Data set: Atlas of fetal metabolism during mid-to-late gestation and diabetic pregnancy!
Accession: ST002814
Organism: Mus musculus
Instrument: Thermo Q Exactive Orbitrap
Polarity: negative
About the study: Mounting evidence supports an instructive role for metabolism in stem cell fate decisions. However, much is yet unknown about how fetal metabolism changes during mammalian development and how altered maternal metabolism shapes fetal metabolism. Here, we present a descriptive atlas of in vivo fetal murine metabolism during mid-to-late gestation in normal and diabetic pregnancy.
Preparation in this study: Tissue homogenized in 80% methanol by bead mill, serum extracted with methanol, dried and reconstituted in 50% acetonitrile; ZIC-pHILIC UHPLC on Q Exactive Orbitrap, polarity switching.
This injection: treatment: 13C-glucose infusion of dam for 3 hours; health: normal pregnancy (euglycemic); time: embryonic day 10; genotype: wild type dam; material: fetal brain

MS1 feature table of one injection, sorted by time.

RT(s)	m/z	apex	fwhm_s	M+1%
492	191.007	6.1e4	22	-
492	236.076	3.9e4	16	-
492	135.043	3.4e4	102	-
492	112.015	3.0e4	19	-
495	366.065	2.8e5	19	20
495	384.076	2.0e5	19	-
495	181.013	1.5e5	22	-
495	162.039	1.2e5	22	-
495	374.083	1.0e5	19	-
495	154.010	8.5e4	16	-
495	392.094	7.2e4	19	-
495	147.008	6.8e4	22	-
495	129.001	4.5e4	38	-
495	490.107	4.1e4	16	-
495	144.028	3.0e4	16	-
495	365.108	3.0e4	19	-
495	184.987	2.9e4	166	-
495	164.055	2.4e4	22	-
495	325.182	1.9e4	25	-
498	304.059	2.4e5	19	14
498	99.007	2.3e5	22	-
498	496.085	1.3e5	16	-
498	191.047	1.3e5	25	-
498	83.012	1.1e5	31	-
498	191.009	1.1e5	19	-
498	260.022	1.1e5	25	-
498	558.061	1.0e5	19	27
498	190.987	9.1e4	19	-
498	130.997	8.5e4	31	-
498	182.954	7.3e4	156	-
498	514.095	6.7e4	12	-
498	208.045	5.7e4	31	-
498	498.101	5.0e4	13	-
498	313.002	4.8e4	32	-
498	208.994	3.7e4	25	-
498	162.021	3.6e4	16	-
498	190.947	3.5e4	16	-
498	213.000	3.3e4	19	-
501	85.028	3.4e5	35	-
501	355.050	1.8e5	22	-
501	337.039	1.7e5	25	16
501	80.973	1.5e5	19	-
501	280.102	1.4e5	19	-
501	203.066	9.0e4	19	-
501	273.000	8.8e4	16	-
501	182.956	6.3e4	38	-
501	152.979	5.4e4	16	-
501	390.979	4.2e4	25	-
501	366.041	3.9e4	19	-
501	372.969	3.2e4	25	-
501	129.014	3.1e4	19	-
501	224.022	3.0e4	19	-
501	206.011	3.0e4	16	-
501	146.980	2.6e4	16	-
501	217.014	2.0e4	16	-
501	134.959	1.6e4	28	-
504	427.051	2.8e5	19	15
504	409.041	2.7e5	19	11
504	190.991	1.1e5	16	-
504	391.030	8.8e4	16	-
504	291.011	8.7e4	16	-
504	147.010	7.8e4	32	-
504	408.044	7.3e4	19	-
504	517.109	6.9e4	22	-
504	229.082	6.7e4	22	-
504	426.054	6.4e4	16	-
504	209.062	5.5e4	28	-
504	208.998	5.2e4	16	-
504	209.018	5.2e4	22	-
504	129.003	5.1e4	16	-
504	443.011	4.6e4	19	-
504	698.132	4.2e4	12	-
504	399.039	3.3e4	16	-
504	184.951	2.8e4	47	-
504	442.045	2.5e4	16	-
504	144.109	2.0e4	41	-
507	393.092	1.4e5	19	-
507	210.019	1.2e5	16	-
507	119.024	7.7e4	9	-
507	604.127	7.5e4	13	-
507	210.048	6.3e4	13	-
507	209.945	5.3e4	19	-
507	191.000	4.2e4	22	-
507	191.036	4.0e4	22	-
507	515.052	3.8e4	16	-
507	294.992	3.7e4	68	-
507	326.037	3.4e4	19	-
507	417.050	3.4e4	19	-
507	182.979	3.3e4	50	-
507	533.063	3.3e4	13	-
507	182.946	3.1e4	53	-
507	387.076	3.0e4	22	-
507	248.040	3.0e4	38	-
507	209.008	2.4e4	16	-
507	112.997	1.5e4	32	-
511	232.009	3.4e5	19	-
511	316.032	3.2e5	22	10
511	122.023	3.0e5	25	-
511	130.060	2.9e5	19	-
511	817.106	2.5e5	16	36
511	258.037	1.9e5	19	-
511	211.024	1.9e5	19	-
511	843.132	1.8e5	13	-
511	443.044	1.5e5	16	-
511	171.039	9.9e4	22	-
511	654.079	9.7e4	13	-
511	289.993	8.9e4	13	-
511	191.028	8.3e4	19	-
511	421.114	5.8e4	19	-
511	189.050	5.6e4	22	-
511	147.035	4.7e4	47	-
511	288.004	4.4e4	22	-
511	305.040	4.2e4	16	-
511	243.086	4.0e4	19	-
511	367.050	3.9e4	13	-
511	534.062	3.6e4	13	-
511	247.983	3.6e4	13	-
511	606.237	3.5e4	16	-
511	102.968	3.4e4	13	-
511	265.985	3.2e4	16	-
511	88.010	3.2e4	32	-
511	193.013	2.6e4	16	-
511	335.041	1.4e4	16	-
514	612.091	3.0e5	19	38
514	611.087	2.5e5	19	-
514	273.037	2.5e5	22	13
514	178.033	2.4e5	19	11
514	613.136	1.9e5	19	30
514	637.054	1.5e5	13	-
514	361.016	9.4e4	16	-
514	253.049	8.3e4	25	-
514	379.026	6.5e4	16	-
514	202.070	6.3e4	28	-
514	305.542	6.0e4	16	-
514	628.053	5.8e4	22	-
514	385.061	5.6e4	25	-
514	839.088	5.3e4	16	-
514	172.956	5.3e4	22	-
514	120.028	4.9e4	16	-
514	181.043	3.0e4	13	-
514	105.934	3.0e4	38	-
514	117.032	2.9e4	13	-
514	616.145	2.6e4	13	-
517	243.026	2.9e5	19	-
517	562.080	2.0e5	13	-
517	149.035	1.9e5	19	20
517	163.023	1.6e5	34	-
517	429.030	1.2e5	22	39
517	346.054	1.2e5	25	-
517	73.028	1.2e5	41	-
517	115.049	1.1e5	25	-
517	373.027	1.0e5	13	-
517	465.999	7.1e4	19	-
517	168.989	5.9e4	19	-
517	157.012	5.4e4	47	-
517	400.053	4.7e4	19	-
517	260.992	4.6e4	13	-
517	131.024	2.6e4	28	-
517	129.991	2.2e4	13	-
517	247.064	2.1e4	19	-
517	290.966	1.8e4	13	-
520	112.050	3.1e5	122	-
520	492.064	2.5e5	13	-
520	113.023	1.5e5	22	-
520	398.128	1.3e5	19	-
520	177.039	1.1e5	19	-
520	233.076	1.0e5	19	-
520	193.026	8.5e4	22	-
520	431.036	6.6e4	25	-
520	323.076	5.4e4	13	-
520	115.029	4.0e4	19	-
520	114.026	3.0e4	13	-
520	182.973	2.5e4	50	-
520	136.031	2.2e4	28	-
520	110.023	1.9e4	13	-
520	261.027	1.8e4	25	-
523	103.029	2.3e5	9	-
523	239.033	1.8e5	16	-
523	219.976	1.6e5	28	-
523	161.992	1.5e5	16	-
523	260.087	1.0e5	16	-
523	295.080	9.6e4	13	-
523	351.098	8.9e4	13	-
523	141.007	8.6e4	16	-
523	120.018	7.0e4	16	-
523	172.023	5.6e4	38	-
523	160.023	4.8e4	28	-
523	167.995	3.5e4	13	-
523	74.992	2.4e4	41	-
523	339.055	2.1e4	16	-
523	382.548	2.1e4	16	-
523	205.034	2.1e4	16	-
526	193.034	2.8e5	22	-
526	139.993	1.6e5	16	-
526	149.026	1.3e5	12	-
526	266.087	1.3e5	22	-
526	259.969	1.1e5	12	-
526	454.569	7.7e4	19	40
526	219.061	5.8e4	12	-
526	167.008	5.5e4	19	-
